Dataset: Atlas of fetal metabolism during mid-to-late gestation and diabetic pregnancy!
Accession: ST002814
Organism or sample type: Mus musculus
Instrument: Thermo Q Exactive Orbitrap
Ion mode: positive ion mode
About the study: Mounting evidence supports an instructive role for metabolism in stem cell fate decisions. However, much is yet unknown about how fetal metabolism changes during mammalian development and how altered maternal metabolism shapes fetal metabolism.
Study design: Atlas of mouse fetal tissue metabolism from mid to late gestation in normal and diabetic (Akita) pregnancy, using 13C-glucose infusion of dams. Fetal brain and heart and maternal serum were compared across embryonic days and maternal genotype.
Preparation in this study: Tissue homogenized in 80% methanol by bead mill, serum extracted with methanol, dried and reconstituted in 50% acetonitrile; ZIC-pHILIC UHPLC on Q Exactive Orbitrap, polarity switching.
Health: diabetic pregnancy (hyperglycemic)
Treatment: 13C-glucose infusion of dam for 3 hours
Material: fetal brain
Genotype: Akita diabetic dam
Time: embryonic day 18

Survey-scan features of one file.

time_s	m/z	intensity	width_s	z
868	104.0592	6.2e3	157	-
868	258.2057	3.8e3	25	-
872	288.2524	3.8e3	46	-
872	207.1336	3.7e3	18	-
875	193.0945	7.0e4	258	-
875	347.9807	5.0e3	21	-
875	143.0701	4.2e3	64	-
875	138.0660	4.0e3	46	-
879	209.0686	4.4e4	244	-
879	261.1203	3.7e4	309	1
879	277.0942	1.0e4	227	-
879	103.1233	8.4e3	282	-
879	212.1174	8.1e3	35	-
879	118.0724	7.1e3	254	-
879	225.1225	6.6e3	291	-
879	162.1122	6.4e3	292	-
879	621.5683	5.4e3	21	-
879	210.1853	4.2e3	56	-
882	212.1301	5.1e4	32	-
882	384.2199	4.3e3	21	-
882	415.2100	3.9e3	42	-
886	434.8911	2.5e4	25	-
886	202.0682	1.2e4	282	-
886	417.8642	1.1e4	21	-
886	439.8466	7.8e3	21	-
886	497.8867	7.2e3	17	-
886	104.0824	7.0e3	131	-
886	118.1002	6.9e3	46	-
886	274.9303	6.1e3	165	-
886	103.0869	4.9e3	189	-
886	152.0703	4.8e3	120	-
886	112.0759	4.7e3	130	-
886	211.1691	3.5e3	53	-
889	200.2008	5.1e3	95	-
889	353.2061	3.9e3	28	-
893	621.3179	7.5e3	21	-
893	290.9046	5.2e3	116	-
893	340.0405	4.6e3	56	-
893	218.1101	4.3e3	46	-
893	245.1492	4.2e3	35	-
897	212.0153	4.4e4	18	-
903	200.1278	6.6e3	312	-
907	212.0906	9.1e4	32	-
907	212.1156	1.3e4	42	-
907	194.0979	5.5e3	223	-
907	144.1381	4.4e3	189	-
910	432.8861	1.0e4	277	-
910	251.0539	5.8e3	261	-
910	170.1286	4.6e3	24	-
910	150.0265	4.1e3	71	-
914	454.8681	8.8e3	261	-
914	271.2261	4.8e3	105	-
914	112.0507	4.8e3	219	-
914	356.0050	4.2e3	91	-
914	284.2941	4.1e3	28	-
914	206.1389	3.7e3	21	-
914	118.0829	3.7e3	28	-
917	212.0647	2.0e4	70	-
917	240.0475	9.4e3	244	-
917	280.2626	4.5e3	25	-
917	124.0039	3.6e3	45	-
921	252.0484	6.0e3	265	-
921	118.0906	4.9e3	42	-
921	390.0118	4.1e3	38	-
925	331.9434	6.1e3	213	-
925	306.1804	4.8e3	137	-
925	135.0803	4.8e3	35	-
928	414.8761	4.1e3	32	-
928	476.8505	4.0e3	28	-
928	262.8875	3.8e3	17	-
931	294.0245	1.0e4	206	-
931	118.0907	4.5e3	35	-
931	177.0857	3.9e3	21	-
935	298.9591	4.4e3	62	-
938	129.0910	3.7e3	31	-
942	165.0703	5.3e3	181	-
942	447.9245	3.8e3	32	-
942	384.2197	3.7e3	38	-
945	256.9827	9.8e3	268	-
945	171.0534	5.5e3	170	-
945	157.0857	5.4e3	278	-
945	572.8248	4.9e3	93	-
945	331.0012	4.8e3	83	-
945	377.9246	4.7e3	115	-
945	213.0156	4.3e3	56	-
945	143.0701	4.2e3	42	-
945	186.1851	4.0e3	42	-
949	347.9804	7.2e3	142	-
956	212.1052	3.7e4	173	-
956	212.0097	2.5e4	28	-
956	280.9831	9.3e3	271	-
956	118.1202	8.4e3	188	-
956	171.1723	6.1e3	117	-
956	239.9636	5.8e3	227	-
956	313.9329	4.8e3	129	-
956	232.1175	4.5e3	76	-
959	337.9396	4.8e3	121	-
959	335.9440	4.6e3	52	-
963	141.0507	3.1e4	325	-
963	161.0500	5.0e3	63	-
966	233.9672	1.7e4	216	-
966	277.9568	1.4e4	188	-
966	185.1536	4.4e3	69	-
966	118.0905	4.4e3	24	-
966	220.1326	4.1e3	21	-
970	212.1083	1.6e4	154	-
970	453.9016	9.7e3	195	-
970	419.9141	5.0e3	115	-
970	289.9333	4.9e3	128	-
970	427.9309	4.8e3	157	-
970	390.0119	4.8e3	21	-
970	200.2008	4.6e3	56	-
970	286.2006	4.5e3	107	-
970	304.9362	4.5e3	52	-
970	136.9460	3.6e3	49	-
970	453.8771	3.4e3	17	-
973	375.9362	3.0e4	264	-
973	178.9027	5.3e3	199	-
973	213.1230	3.9e3	45	-
973	275.9931	3.9e3	28	-
976	250.9936	3.5e4	202	-
976	251.9776	2.7e4	202	-
976	311.9440	1.2e4	185	-
976	275.9775	9.1e3	192	-
976	437.9238	8.5e3	199	-
976	403.9368	6.3e3	170	-
976	212.0457	6.2e3	28	-
976	190.1436	5.5e3	226	-
976	445.0542	5.2e3	97	-
976	153.0907	5.0e3	114	-
980	143.0394	1.7e5	278	-
980	197.0166	7.9e4	226	-
980	297.9594	3.9e4	275	-
980	370.9810	2.1e4	220	-
980	373.9441	1.9e4	199	-
980	212.1359	1.3e4	107	-
980	437.8976	7.4e3	202	-
980	352.9366	6.9e3	234	-
980	247.9822	6.6e3	160	-
980	334.9602	5.9e3	143	-
980	355.9443	5.5e3	164	-
980	251.9927	5.5e3	38	-
980	347.9650	4.6e3	136	-
980	262.1236	4.3e3	45	-
980	179.0102	4.0e3	25	-
984	212.1273	5.2e4	63	-
984	199.9958	8.4e3	194	-
984	140.0210	6.9e3	291	-
984	223.9795	6.2e3	206	-
984	171.9926	5.9e3	24	-
984	156.9903	5.8e3	45	-
984	541.0423	5.1e3	153	-
984	414.8764	4.1e3	31	-
984	221.0737	3.8e3	31	-
987	367.9104	4.9e3	125	-
987	168.0435	4.4e3	31	-
991	198.0007	4.0e4	244	-
991	173.0167	1.8e4	198	-
991	348.9775	5.0e3	111	-
991	113.0711	4.6e3	114	-
991	394.9671	4.6e3	97	-
991	325.9597	3.8e3	45	-
994	212.0600	5.2e4	108	-
994	351.9364	4.7e4	219	-
994	378.8996	2.6e4	209	1
994	212.1173	1.1e4	31	-
994	352.9705	9.1e3	167	-
994	257.9668	8.7e3	202	-
994	197.0085	6.7e3	233	-
994	169.0468	6.4e3	206	-
994	434.8672	5.6e3	128	-
994	275.9561	4.9e3	17	-
994	226.1794	4.4e3	31	-
994	284.2940	3.9e3	45	-
997	346.9810	4.1e4	202	-
997	452.8797	1.7e4	216	-
997	269.0039	1.5e4	146	-
997	300.9220	1.3e4	198	-
997	144.0427	8.7e3	204	-
997	155.9899	6.4e3	180	-
997	216.1592	4.8e3	90	-
997	198.0164	4.7e3	135	-
997	178.9859	4.4e3	59	-
997	511.9014	4.3e3	76	-
1001	545.9975	8.8e3	264	-
1001	164.1280	4.0e3	24	-
1004	199.9796	7.0e3	202	-
1004	450.0090	5.6e3	181	-
1004	471.8826	4.8e3	79	-
1004	299.9559	4.6e3	111	-
1004	195.9769	4.3e3	24	-
1004	153.0504	4.2e3	28	-
1004	73.0653	3.8e3	24	-
1008	257.1526	4.2e4	170	-
1008	284.1961	2.4e4	194	-
1008	174.0007	2.0e4	223	-
1008	212.1113	1.2e4	152	-
1008	216.0476	1.2e4	219	-
1008	352.9201	5.5e3	178	-
1008	182.1173	3.6e3	24	-
